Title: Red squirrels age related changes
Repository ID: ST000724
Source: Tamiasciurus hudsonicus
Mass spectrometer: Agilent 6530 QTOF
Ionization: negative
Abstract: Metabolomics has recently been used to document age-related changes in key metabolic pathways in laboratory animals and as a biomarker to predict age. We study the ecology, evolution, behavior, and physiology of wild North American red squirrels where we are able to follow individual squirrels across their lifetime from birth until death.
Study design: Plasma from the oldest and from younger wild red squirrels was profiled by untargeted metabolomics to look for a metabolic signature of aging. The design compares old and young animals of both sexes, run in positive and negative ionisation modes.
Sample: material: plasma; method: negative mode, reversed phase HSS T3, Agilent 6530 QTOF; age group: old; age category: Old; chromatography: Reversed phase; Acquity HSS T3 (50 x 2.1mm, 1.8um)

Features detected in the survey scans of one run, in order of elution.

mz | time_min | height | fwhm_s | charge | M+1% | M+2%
174.954 | 25.34 | 4.8e3 | 14 | - | - | -
862.598 | 25.34 | 4.7e3 | 4 | 1 | 60 | -
136.893 | 25.34 | 2.1e3 | 10 | - | - | -
814.596 | 25.34 | 1.7e3 | 5 | 1 | 55 | -
348.950 | 25.34 | 1.4e3 | 5 | - | - | -
207.925 | 25.34 | 1.3e3 | 6 | - | - | -
362.946 | 25.35 | 2.9e3 | 10 | - | - | -
165.895 | 25.35 | 2.4e3 | 9 | - | - | -
153.868 | 25.35 | 1.9e3 | 5 | - | - | -
102.942 | 25.35 | 1.7e3 | 18 | - | - | -
868.609 | 25.35 | 1.4e3 | 8 | 1 | 66 | -
698.594 | 25.36 | 2.7e3 | 6 | 1 | 45 | -
688.562 | 25.36 | 1.9e3 | 5 | - | - | -
842.535 | 25.37 | 4.9e3 | 4 | 1 | 59 | -
688.569 | 25.37 | 2.0e3 | 5 | - | - | -
597.304 | 25.37 | 1.9e3 | 29 | 1 | 35 | -
844.587 | 25.37 | 1.8e3 | 8 | - | - | -
121.905 | 25.37 | 1.8e3 | 7 | - | - | -
910.520 | 25.37 | 1.2e3 | 4 | 1 | 76 | -
992.579 | 25.39 | 2.7e3 | 16 | 1 | 60 | 33
780.567 | 25.39 | 2.5e3 | 6 | 1 | 73 | 51
115.956 | 25.39 | 1.6e3 | 17 | - | - | -
914.565 | 25.39 | 2.1e3 | 17 | 1 | 49 | -
915.563 | 25.39 | 1.2e3 | 11 | - | - | -
888.672 | 25.40 | 1.6e3 | 6 | 1 | 73 | -
986.559 | 25.40 | 1.5e3 | 16 | 1 | 55 | -
859.573 | 25.41 | 5.5e3 | 4 | - | - | -
685.505 | 25.41 | 3.7e3 | 3 | 1 | 39 | -
675.475 | 25.41 | 2.5e3 | 4 | 1 | 44 | 39
159.947 | 25.41 | 2.1e3 | 8 | - | - | -
103.937 | 25.41 | 1.2e3 | 7 | - | - | -
715.574 | 25.42 | 4.2e3 | 4 | - | - | -
942.554 | 25.42 | 2.7e3 | 14 | 1 | 70 | 35
716.561 | 25.42 | 2.4e3 | 3 | - | - | -
134.865 | 25.42 | 1.7e3 | 5 | - | - | -
764.555 | 25.42 | 1.6e3 | 5 | 1 | 48 | -
795.593 | 25.42 | 1.5e3 | 2 | - | - | -
509.288 | 25.43 | 1.5e3 | 22 | 1 | 47 | -
806.610 | 25.43 | 1.3e3 | 4 | - | - | -
762.544 | 25.44 | 3.1e3 | 4 | 1 | 45 | -
147.926 | 25.44 | 2.2e3 | 8 | - | - | -
840.609 | 25.44 | 1.9e3 | 15 | - | - | -
860.547 | 25.44 | 3.4e3 | 16 | 1 | 42 | -
795.582 | 25.44 | 1.7e3 | 4 | - | - | -
636.558 | 25.45 | 5.7e3 | 4 | 1 | 46 | 11
872.589 | 25.45 | 2.8e3 | 6 | 1 | 48 | -
883.603 | 25.45 | 2.0e3 | 5 | - | - | -
948.595 | 25.46 | 4.6e3 | 6 | 1 | 61 | 22
661.505 | 25.46 | 4.5e3 | 6 | 1 | 41 | 17
870.580 | 25.46 | 4.5e3 | 7 | - | - | -
838.597 | 25.47 | 7.5e3 | 6 | 1 | 53 | -
626.528 | 25.47 | 2.3e3 | 6 | 1 | 44 | 36
164.925 | 25.47 | 1.2e3 | 8 | - | - | -
754.560 | 25.47 | 1.2e3 | 5 | - | - | -
906.586 | 25.47 | 1.2e3 | 7 | 1 | 53 | 36
662.505 | 25.48 | 1.9e3 | 4 | 1 | 41 | -
651.476 | 25.49 | 7.5e3 | 6 | 1 | 43 | 39
850.471 | 25.50 | 4.3e3 | 4 | 1 | 64 | 24
869.449 | 25.50 | 1.3e3 | 5 | - | - | -
339.200 | 25.52 | 4.9e3 | 69 | 1 | 23 | 8
602.530 | 25.52 | 2.5e3 | 5 | 1 | 42 | 40
820.556 | 25.52 | 2.0e3 | 7 | 1 | 40 | -
886.519 | 25.52 | 1.9e3 | 5 | - | - | -
868.607 | 25.53 | 6.1e3 | 5 | 1 | 49 | -
612.557 | 25.53 | 2.3e3 | 5 | 1 | 43 | 17
923.499 | 25.53 | 1.7e3 | 6 | - | - | -
936.588 | 25.53 | 1.5e3 | 5 | - | - | -
874.580 | 25.54 | 3.6e3 | 6 | 1 | 52 | -
864.604 | 25.54 | 2.9e3 | 7 | 1 | 53 | -
796.565 | 25.54 | 2.9e3 | 4 | 1 | 49 | 45
102.943 | 25.54 | 1.7e3 | 4 | - | - | -
780.555 | 25.54 | 1.2e3 | 5 | 1 | 49 | -
883.592 | 25.54 | 1.2e3 | 2 | - | - | -
814.599 | 25.55 | 3.9e3 | 6 | 1 | 49 | -
164.921 | 25.55 | 1.4e3 | 6 | - | - | -
876.492 | 25.57 | 1.5e3 | 3 | 1 | 59 | 41
932.596 | 25.57 | 1.5e3 | 5 | 1 | 46 | -
676.563 | 25.58 | 1.3e3 | 5 | 1 | 50 | 46
836.620 | 25.59 | 2.5e3 | 5 | 1 | 55 | -
784.506 | 25.59 | 2.5e3 | 5 | 1 | 38 | 46
740.533 | 25.59 | 1.3e3 | 7 | - | - | -
826.473 | 25.59 | 3.5e3 | 5 | 1 | 56 | 26
862.521 | 25.59 | 2.6e3 | 6 | 1 | 45 | -
883.609 | 25.59 | 1.8e3 | 9 | - | - | -
930.535 | 25.59 | 1.6e3 | 6 | 1 | 59 | -
899.520 | 25.59 | 1.5e3 | 5 | - | - | -
912.589 | 25.60 | 4.2e3 | 6 | 1 | 57 | 40
834.576 | 25.60 | 3.3e3 | 5 | 1 | 52 | -
906.608 | 25.60 | 1.7e3 | 7 | 1 | 54 | -
756.555 | 25.60 | 1.5e3 | 5 | 1 | 46 | -
198.931 | 25.60 | 1.2e3 | 17 | - | - | -
884.602 | 25.61 | 1.7e3 | 8 | - | - | -
980.573 | 25.61 | 1.2e3 | 7 | 1 | 71 | -
729.557 | 25.62 | 3.3e3 | 8 | - | - | -
121.905 | 25.62 | 2.3e3 | 13 | - | - | -
866.621 | 25.62 | 1.5e3 | 5 | 1 | 49 | -
173.958 | 25.63 | 4.3e3 | 7 | - | - | -
848.583 | 25.63 | 1.8e3 | 7 | - | - | -
348.948 | 25.63 | 1.3e3 | 11 | - | - | -
159.946 | 25.64 | 1.7e3 | 8 | - | - | -
163.897 | 25.64 | 7.2e3 | 13 | - | - | -
165.895 | 25.64 | 3.1e3 | 12 | - | - | -
362.945 | 25.64 | 2.1e3 | 8 | - | - | -
898.578 | 25.64 | 1.8e3 | 5 | - | - | -
164.919 | 25.64 | 1.5e3 | 5 | - | - | -
976.577 | 25.64 | 1.5e3 | 4 | 1 | 61 | -
908.600 | 25.65 | 5.1e3 | 4 | 1 | 51 | 20
710.502 | 25.65 | 1.7e3 | 4 | 1 | 62 | -
226.978 | 25.65 | 1.4e3 | 76 | - | - | -
207.923 | 25.65 | 1.4e3 | 10 | - | - | -
927.552 | 25.65 | 1.2e3 | 7 | 1 | 58 | -
624.558 | 25.66 | 7.2e3 | 5 | 1 | 49 | 11
614.528 | 25.66 | 7.1e3 | 5 | 1 | 43 | 42
810.521 | 25.67 | 1.6e3 | 5 | 1 | 40 | 60
415.226 | 25.67 | 1.4e3 | 19 | - | - | -
820.551 | 25.68 | 7.9e3 | 5 | 1 | 54 | -
888.549 | 25.68 | 1.9e3 | 6 | 1 | 47 | -
115.956 | 25.69 | 1.3e3 | 8 | - | - | -
829.644 | 25.69 | 3.1e3 | 6 | - | - | -
823.581 | 25.70 | 6.6e3 | 9 | - | - | -
852.487 | 25.70 | 4.2e3 | 6 | 1 | 69 | 27
919.556 | 25.70 | 2.3e3 | 11 | - | - | -
835.485 | 25.70 | 1.7e3 | 2 | - | - | -
871.473 | 25.70 | 1.2e3 | 5 | 1 | 80 | -
509.290 | 25.71 | 1.7e3 | 13 | - | - | -
824.579 | 25.72 | 5.8e3 | 9 | 1 | 46 | 15
902.594 | 25.72 | 2.2e3 | 5 | - | - | -
742.543 | 25.72 | 1.2e3 | 8 | - | - | -
918.554 | 25.73 | 3.7e3 | 11 | - | - | -
714.545 | 25.73 | 2.0e3 | 4 | 1 | 47 | 58
904.544 | 25.74 | 1.2e3 | 18 | - | - | -
794.570 | 25.75 | 2.3e3 | 5 | 1 | 71 | -
807.592 | 25.75 | 1.2e3 | 13 | - | - | -
883.621 | 25.76 | 2.6e3 | 6 | - | - | -
844.490 | 25.76 | 1.9e3 | 5 | 1 | 70 | -
137.897 | 25.76 | 1.3e3 | 9 | - | - | -
847.462 | 25.77 | 4.0e3 | 4 | 1 | 63 | 43
884.604 | 25.77 | 2.3e3 | 11 | 1 | 57 | -
812.536 | 25.77 | 2.1e3 | 7 | 1 | 42 | -
811.484 | 25.77 | 1.7e3 | 6 | - | - | -
831.492 | 25.77 | 1.7e3 | 5 | - | - | -
902.580 | 25.78 | 2.4e3 | 9 | - | - | -
767.602 | 25.79 | 1.4e3 | 5 | 1 | 62 | -
962.565 | 25.79 | 1.2e3 | 15 | 1 | 56 | -
892.564 | 25.80 | 1.3e3 | 17 | 1 | 42 | 23
786.521 | 25.81 | 2.1e3 | 6 | 1 | 59 | -
164.924 | 25.81 | 1.4e3 | 9 | - | - | -
844.637 | 25.81 | 1.3e3 | 6 | - | - | -
864.535 | 25.82 | 2.2e3 | 3 | - | - | -
845.632 | 25.83 | 3.2e3 | 6 | - | - | -
890.566 | 25.83 | 2.5e3 | 18 | 1 | 55 | -
958.553 | 25.83 | 1.2e3 | 12 | - | - | -
711.519 | 25.83 | 1.2e3 | 5 | - | - | -
923.646 | 25.84 | 2.8e3 | 6 | 1 | 75 | 26
701.494 | 25.84 | 2.1e3 | 5 | 1 | 49 | 52
805.631 | 25.84 | 1.2e3 | 7 | - | - | -
968.580 | 25.84 | 2.7e3 | 11 | 1 | 62 | -
831.603 | 25.84 | 1.3e3 | 35 | - | - | -
866.622 | 25.85 | 1.5e3 | 8 | 1 | 53 | -
778.575 | 25.88 | 7.1e3 | 6 | 1 | 53 | 18
864.608 | 25.88 | 2.4e3 | 4 | - | - | -
846.585 | 25.88 | 1.9e3 | 2 | - | - | -
804.604 | 25.89 | 1.8e3 | 7 | - | - | -
875.680 | 25.90 | 2.0e3 | 4 | - | - | -
842.626 | 25.90 | 1.6e3 | 8 | 1 | 46 | -
854.588 | 25.90 | 1.2e3 | 9 | - | - | -
348.948 | 25.91 | 1.5e3 | 8 | - | - | -
830.596 | 25.92 | 2.4e3 | 33 | - | - | -
754.574 | 25.92 | 1.8e3 | 7 | - | - | -
770.570 | 25.92 | 1.7e3 | 17 | 1 | 58 | 27
844.559 | 25.93 | 2.1e3 | 6 | - | - | -
885.624 | 25.93 | 2.0e3 | 7 | 1 | 51 | -
870.629 | 25.93 | 1.7e3 | 8 | 1 | 59 | -
817.641 | 25.94 | 7.0e3 | 7 | 1 | 48 | 16
395.390 | 25.94 | 1.8e3 | 5 | 1 | 29 | -
627.477 | 25.94 | 6.1e3 | 5 | 1 | 43 | 42
807.613 | 25.94 | 1.7e3 | 6 | - | - | -
637.507 | 25.94 | 1.7e3 | 6 | 1 | 52 | -
716.564 | 25.96 | 1.4e3 | 7 | - | - | -
180.973 | 25.96 | 1.3e3 | 171 | - | - | -
231.931 | 25.97 | 2.8e3 | 35 | - | - | -
861.621 | 25.97 | 1.6e3 | 6 | - | - | -
428.187 | 25.97 | 1.6e3 | 23 | 1 | 37 | -
851.599 | 25.98 | 1.6e3 | 10 | - | - | -
995.600 | 25.99 | 2.3e3 | 12 | 1 | 45 | -
848.596 | 25.99 | 7.7e3 | 12 | 1 | 49 | 47
916.584 | 25.99 | 3.3e3 | 13 | - | - | -
764.559 | 25.99 | 1.4e3 | 5 | 1 | 56 | -
988.574 | 26.00 | 1.6e3 | 8 | 1 | 48 | 30
994.598 | 26.01 | 4.5e3 | 11 | - | - | -
984.568 | 26.01 | 1.8e3 | 13 | 1 | 53 | -
197.808 | 26.01 | 1.3e3 | 21 | - | - | -
950.603 | 26.01 | 1.2e3 | 6 | 1 | 65 | -
173.956 | 26.02 | 5.3e3 | 23 | - | - | -
944.571 | 26.02 | 3.1e3 | 9 | 1 | 60 | -
917.586 | 26.02 | 2.0e3 | 16 | 1 | 89 | 48
348.950 | 26.02 | 1.6e3 | 10 | - | - | -
160.842 | 26.02 | 1.2e3 | 21 | - | - | -
882.624 | 26.03 | 4.4e3 | 6 | 1 | 60 | 20
192.928 | 26.03 | 2.3e3 | 25 | - | - | -
